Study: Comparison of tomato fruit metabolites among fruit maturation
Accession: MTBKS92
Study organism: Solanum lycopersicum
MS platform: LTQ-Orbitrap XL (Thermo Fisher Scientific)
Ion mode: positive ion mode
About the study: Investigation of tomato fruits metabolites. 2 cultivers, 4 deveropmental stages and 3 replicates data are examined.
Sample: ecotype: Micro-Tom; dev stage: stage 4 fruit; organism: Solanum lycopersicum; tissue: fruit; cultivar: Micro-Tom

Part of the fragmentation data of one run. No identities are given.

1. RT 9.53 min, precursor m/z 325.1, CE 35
strong (>30%): 162.6
medium (5-30%): 306.7

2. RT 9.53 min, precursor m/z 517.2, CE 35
strong (>30%): 354.5 324.6 162.6
medium (5-30%): 324.0

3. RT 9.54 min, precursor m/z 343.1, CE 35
strong (>30%): 324.6
medium (5-30%): 324.0 180.7
weak (<5%): 162.6

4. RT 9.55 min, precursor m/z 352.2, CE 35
strong (>30%): 334.3 172.6
medium (5-30%): 333.6 316.7

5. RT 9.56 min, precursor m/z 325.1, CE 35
strong (>30%): 162.5
medium (5-30%): 306.8

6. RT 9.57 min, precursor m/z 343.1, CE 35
strong (>30%): 324.5
medium (5-30%): 180.6 162.6

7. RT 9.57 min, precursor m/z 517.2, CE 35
strong (>30%): 354.6 324.5 162.6

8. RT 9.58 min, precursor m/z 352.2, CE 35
strong (>30%): 334.3 172.6
medium (5-30%): 333.5 316.8
weak (<5%): 332.4

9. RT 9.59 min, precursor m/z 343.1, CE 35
strong (>30%): 324.5
medium (5-30%): 180.6 162.7

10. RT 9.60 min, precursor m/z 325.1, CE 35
strong (>30%): 162.7
medium (5-30%): 306.8

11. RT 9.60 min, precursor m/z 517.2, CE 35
strong (>30%): 354.5 324.5 162.5
medium (5-30%): 323.7
weak (<5%): 481.6

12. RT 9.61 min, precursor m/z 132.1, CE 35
strong (>30%): 121.0

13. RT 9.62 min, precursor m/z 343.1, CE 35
strong (>30%): 324.6
medium (5-30%): 180.7
weak (<5%): 162.6

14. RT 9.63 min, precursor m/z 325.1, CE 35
strong (>30%): 162.6
medium (5-30%): 306.8

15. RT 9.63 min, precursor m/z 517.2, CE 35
strong (>30%): 324.4 162.6
medium (5-30%): 354.6
weak (<5%): 498.8 481.6

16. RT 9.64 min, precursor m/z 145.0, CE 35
strong (>30%): 144.5

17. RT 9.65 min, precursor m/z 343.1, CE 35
strong (>30%): 324.5
medium (5-30%): 180.6
weak (<5%): 162.7

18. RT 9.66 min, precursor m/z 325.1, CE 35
strong (>30%): 162.6
medium (5-30%): 306.7

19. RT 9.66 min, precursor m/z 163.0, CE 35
strong (>30%): 154.8

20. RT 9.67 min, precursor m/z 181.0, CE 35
strong (>30%): 179.0

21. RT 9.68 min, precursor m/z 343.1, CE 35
strong (>30%): 324.7
medium (5-30%): 324.0 180.5 162.6

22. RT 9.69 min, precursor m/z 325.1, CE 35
strong (>30%): 162.6
medium (5-30%): 306.7
weak (<5%): 325.3

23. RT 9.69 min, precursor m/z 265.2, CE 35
strong (>30%): 248.7
medium (5-30%): 246.8

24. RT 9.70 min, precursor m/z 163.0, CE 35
strong (>30%): 162.5
medium (5-30%): 163.4

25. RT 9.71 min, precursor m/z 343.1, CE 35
strong (>30%): 324.5
medium (5-30%): 180.6
weak (<5%): 162.6

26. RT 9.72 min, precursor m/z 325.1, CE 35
strong (>30%): 162.7

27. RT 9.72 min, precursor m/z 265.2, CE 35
strong (>30%): 264.7

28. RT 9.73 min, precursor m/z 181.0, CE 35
strong (>30%): 180.6

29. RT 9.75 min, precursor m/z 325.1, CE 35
strong (>30%): 162.6
medium (5-30%): 306.8

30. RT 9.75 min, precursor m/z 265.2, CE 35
strong (>30%): 264.7

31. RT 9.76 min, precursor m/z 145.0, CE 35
strong (>30%): 144.7
weak (<5%): 142.9

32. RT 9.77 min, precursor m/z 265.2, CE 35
strong (>30%): 248.8
medium (5-30%): 255.9

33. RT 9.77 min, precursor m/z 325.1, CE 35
strong (>30%): 162.6
medium (5-30%): 306.8
weak (<5%): 266.7

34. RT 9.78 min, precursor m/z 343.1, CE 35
strong (>30%): 342.8 324.6
medium (5-30%): 324.0 180.6 162.6

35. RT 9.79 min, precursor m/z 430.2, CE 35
strong (>30%): 412.3 250.4
medium (5-30%): 411.4 324.6
weak (<5%): 410.1 324.0 162.6

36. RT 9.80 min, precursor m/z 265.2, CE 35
strong (>30%): 264.7

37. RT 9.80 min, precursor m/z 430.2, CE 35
strong (>30%): 412.2 250.7
medium (5-30%): 411.0 324.5 250.0
weak (<5%): 162.5

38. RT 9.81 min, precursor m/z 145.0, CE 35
strong (>30%): 144.6

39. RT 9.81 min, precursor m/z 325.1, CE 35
strong (>30%): 162.6
medium (5-30%): 306.7 270.7
weak (<5%): 266.7

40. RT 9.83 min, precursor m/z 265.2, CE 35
strong (>30%): 264.7
medium (5-30%): 265.6

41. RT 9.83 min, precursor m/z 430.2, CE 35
strong (>30%): 412.2 250.5
medium (5-30%): 410.9 324.5 249.9 162.6

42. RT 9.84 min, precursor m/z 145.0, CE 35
strong (>30%): 144.6

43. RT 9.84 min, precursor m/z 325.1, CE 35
strong (>30%): 162.6
medium (5-30%): 266.8

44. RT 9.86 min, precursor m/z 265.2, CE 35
strong (>30%): 248.8
medium (5-30%): 248.1 233.9
weak (<5%): 229.8 184.9

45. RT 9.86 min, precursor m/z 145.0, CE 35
strong (>30%): 116.9

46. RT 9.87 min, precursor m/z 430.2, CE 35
strong (>30%): 412.4 250.5
medium (5-30%): 411.6 324.6 249.8
weak (<5%): 410.9 162.6

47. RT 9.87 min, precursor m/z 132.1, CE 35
strong (>30%): 131.6

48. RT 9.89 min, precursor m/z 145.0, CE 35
strong (>30%): 144.7
weak (<5%): 142.1

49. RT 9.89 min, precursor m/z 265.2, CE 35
strong (>30%): 248.8
weak (<5%): 237.0 193.0

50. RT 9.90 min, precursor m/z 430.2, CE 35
strong (>30%): 412.3 250.5
medium (5-30%): 411.1 324.6 249.8 162.5
weak (<5%): 411.7 394.6 344.8

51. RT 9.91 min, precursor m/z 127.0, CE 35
strong (>30%): 126.5
weak (<5%): 127.5

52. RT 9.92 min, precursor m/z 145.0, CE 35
strong (>30%): 144.5

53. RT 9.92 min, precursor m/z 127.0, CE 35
strong (>30%): 117.8

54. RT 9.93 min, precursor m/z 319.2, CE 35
strong (>30%): 318.7

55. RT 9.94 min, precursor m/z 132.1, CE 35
strong (>30%): 131.6

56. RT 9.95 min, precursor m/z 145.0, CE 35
strong (>30%): 144.6

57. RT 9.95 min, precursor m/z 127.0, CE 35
strong (>30%): 126.6

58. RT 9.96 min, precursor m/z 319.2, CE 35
strong (>30%): 318.7

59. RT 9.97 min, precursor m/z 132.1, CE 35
strong (>30%): 131.7

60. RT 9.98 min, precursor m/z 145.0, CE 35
strong (>30%): 144.5

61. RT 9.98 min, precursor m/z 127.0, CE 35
strong (>30%): 126.7

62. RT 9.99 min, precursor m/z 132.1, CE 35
strong (>30%): 113.9

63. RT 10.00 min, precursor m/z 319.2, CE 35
strong (>30%): 318.7

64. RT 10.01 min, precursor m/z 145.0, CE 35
strong (>30%): 144.5

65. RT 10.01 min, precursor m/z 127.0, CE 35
strong (>30%): 126.5

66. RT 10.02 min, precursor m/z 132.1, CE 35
strong (>30%): 131.5
weak (<5%): 132.6

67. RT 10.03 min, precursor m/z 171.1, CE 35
strong (>30%): 170.6

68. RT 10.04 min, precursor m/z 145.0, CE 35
strong (>30%): 144.6

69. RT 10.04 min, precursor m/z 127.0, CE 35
strong (>30%): 126.5

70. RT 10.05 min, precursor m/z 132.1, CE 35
strong (>30%): 131.6

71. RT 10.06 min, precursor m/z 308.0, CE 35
strong (>30%): 290.7
medium (5-30%): 304.9 287.2 250.0 186.9
weak (<5%): 280.8 271.2

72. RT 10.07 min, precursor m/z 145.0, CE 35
strong (>30%): 144.7
weak (<5%): 120.9

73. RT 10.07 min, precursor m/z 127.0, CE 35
strong (>30%): 126.6

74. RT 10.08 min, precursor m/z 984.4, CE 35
strong (>30%): 965.8 821.7 338.6 321.7
medium (5-30%): 966.9 947.9 803.7 500.3 499.7 483.7 320.5 303.7 285.7
weak (<5%): 785.7 659.6 497.8 464.1 337.7
